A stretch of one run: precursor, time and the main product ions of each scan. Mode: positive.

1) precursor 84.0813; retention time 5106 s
55.055 19
56.050 214
57.053 14
67.055 19
69.058 5
82.065 7
84.081 999

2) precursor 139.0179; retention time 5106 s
56.965 999
97.992 160
121.040 118

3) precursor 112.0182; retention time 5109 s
56.965 47
68.008 34
69.045 99
70.029 11
70.066 61
71.061 11
77.013 29
79.997 108
84.081 33
88.005 49
89.002 999
94.040 39
95.024 258
95.061 32
98.008 226
100.957 18
112.018 60

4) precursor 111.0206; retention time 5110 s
56.965 116
57.935 11
60.045 59
68.008 19
70.066 17
74.976 15
77.013 11
78.999 159
79.018 54
83.061 32
88.005 999
97.010 200
111.020 33

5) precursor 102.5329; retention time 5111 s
56.965 999
59.061 71
60.081 17
61.008 39
65.968 18
70.013 262
79.018 364
88.024 75
94.092 17

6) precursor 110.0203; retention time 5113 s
68.050 20
69.045 110
72.937 42
77.999 540
82.065 20
87.004 999
90.008 11
90.948 29
92.049 17
93.045 21
96.010 47
110.020 39

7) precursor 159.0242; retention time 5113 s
56.965 206
58.961 667
72.045 38
72.081 43
76.928 118
76.933 493
90.977 406
94.944 127
97.992 917
106.041 60
115.047 140
116.002 576
116.031 56
117.960 999
117.998 135
118.968 26
134.012 190
135.970 122
136.008 219
139.017 125
157.028 41
159.024 70

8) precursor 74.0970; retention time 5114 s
56.050 429
57.034 169
57.045 34
57.071 10
70.066 9
74.097 999

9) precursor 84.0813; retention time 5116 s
55.055 18
56.050 237
57.054 16
67.055 17
84.081 999

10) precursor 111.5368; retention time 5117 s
56.965 210
60.045 112
69.045 98
70.066 38
74.976 20
77.013 46
78.999 55
79.018 44
79.997 155
83.061 27
88.005 961
89.002 999
95.024 236
97.010 177
98.007 191
100.014 24
100.957 23

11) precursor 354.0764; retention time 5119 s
56.965 22
62.982 137
72.081 25
95.086 17
104.009 79
104.993 213
124.886 14
129.146 16
132.987 767
142.849 14
144.040 32
146.019 80
150.094 15
165.051 16
172.034 38
206.040 19
216.024 102
226.068 39
243.303 17
244.079 350
336.066 240
354.076 999

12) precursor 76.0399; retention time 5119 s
56.050 19
58.029 160
58.066 999
59.037 991
76.040 972

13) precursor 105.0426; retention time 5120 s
53.039 301
56.965 105
59.069 103
60.045 82
60.958 138
79.055 999
87.100 162
103.054 779
105.045 139

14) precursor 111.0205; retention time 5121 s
56.965 113
60.045 59
68.008 33
70.066 21
74.976 15
77.013 11
78.999 169
79.018 72
83.061 15
87.004 12
88.005 999
91.006 15
97.010 252
98.961 13
111.020 14

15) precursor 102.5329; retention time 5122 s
56.965 999
58.066 14
59.061 70
61.008 84
70.013 384
72.081 20
79.018 354
84.051 18
88.024 35

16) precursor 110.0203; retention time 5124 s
68.050 22
69.045 96
72.937 32
77.999 454
87.004 999
90.009 10
90.948 28
93.045 19
96.009 51
99.013 22
110.020 49

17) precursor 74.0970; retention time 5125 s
56.050 422
57.034 155
57.045 29
57.071 10
70.066 9
74.097 999

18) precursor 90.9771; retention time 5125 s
65.039 180
65.962 130
73.084 999

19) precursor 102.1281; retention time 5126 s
56.965 999
58.066 11
60.081 16
61.008 96
70.013 402
79.018 497
88.023 83
102.128 95

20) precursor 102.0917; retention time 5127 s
56.965 999
61.008 88
70.013 415
72.081 10
79.018 451
88.024 75
102.092 39

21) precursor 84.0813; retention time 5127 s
55.055 19
56.050 207
57.054 15
67.055 20
69.058 6
84.081 999

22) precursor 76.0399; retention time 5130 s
56.050 37
58.029 156
58.066 999
59.037 944
59.074 15
76.040 915

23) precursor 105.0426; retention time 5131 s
53.039 291
59.069 119
60.958 139
79.055 999
81.015 113
87.100 154
95.050 167
103.054 906
105.045 310

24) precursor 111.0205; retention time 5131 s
56.965 109
60.045 74
68.008 17
70.013 13
70.065 12
74.938 11
78.999 159
79.018 72
83.061 13
87.005 13
88.005 999
93.045 11
97.010 173
98.962 11
111.020 12

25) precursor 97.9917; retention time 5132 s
56.050 17
56.965 999
57.045 17
70.066 43

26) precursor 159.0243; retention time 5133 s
56.965 192
58.961 622
64.978 28
72.081 45
76.928 134
76.933 538
90.977 483
94.944 140
97.992 863
106.042 65
115.047 128
116.002 612
116.049 23
117.960 999
117.998 150
118.967 49
134.012 227
135.970 103
136.008 226
139.018 187
157.028 57
159.024 59

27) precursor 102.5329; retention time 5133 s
56.965 999
59.061 84
61.008 100
70.013 328
79.018 289
88.023 37

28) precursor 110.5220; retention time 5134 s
56.965 104
57.935 15
60.045 66
68.050 25
69.045 82
69.994 14
70.013 14
70.066 23
72.938 28
77.999 253
78.999 118
79.018 85
83.061 44
87.004 498
88.005 999
90.008 15
90.948 21
93.045 21
96.010 13
97.010 212
98.962 13
99.014 26

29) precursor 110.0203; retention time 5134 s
68.050 22
68.994 22
69.045 128
72.937 33
77.999 554
83.061 21
87.004 999
90.948 22
93.045 10
96.010 57
99.014 20
110.020 36

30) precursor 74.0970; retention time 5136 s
56.050 442
57.034 184
57.045 32
57.070 10
70.066 10
74.097 999

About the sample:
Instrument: Q Exactive Plus
Study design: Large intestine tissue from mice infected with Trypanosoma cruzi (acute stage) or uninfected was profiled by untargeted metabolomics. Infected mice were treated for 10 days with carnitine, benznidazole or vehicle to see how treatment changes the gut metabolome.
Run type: blank
Method: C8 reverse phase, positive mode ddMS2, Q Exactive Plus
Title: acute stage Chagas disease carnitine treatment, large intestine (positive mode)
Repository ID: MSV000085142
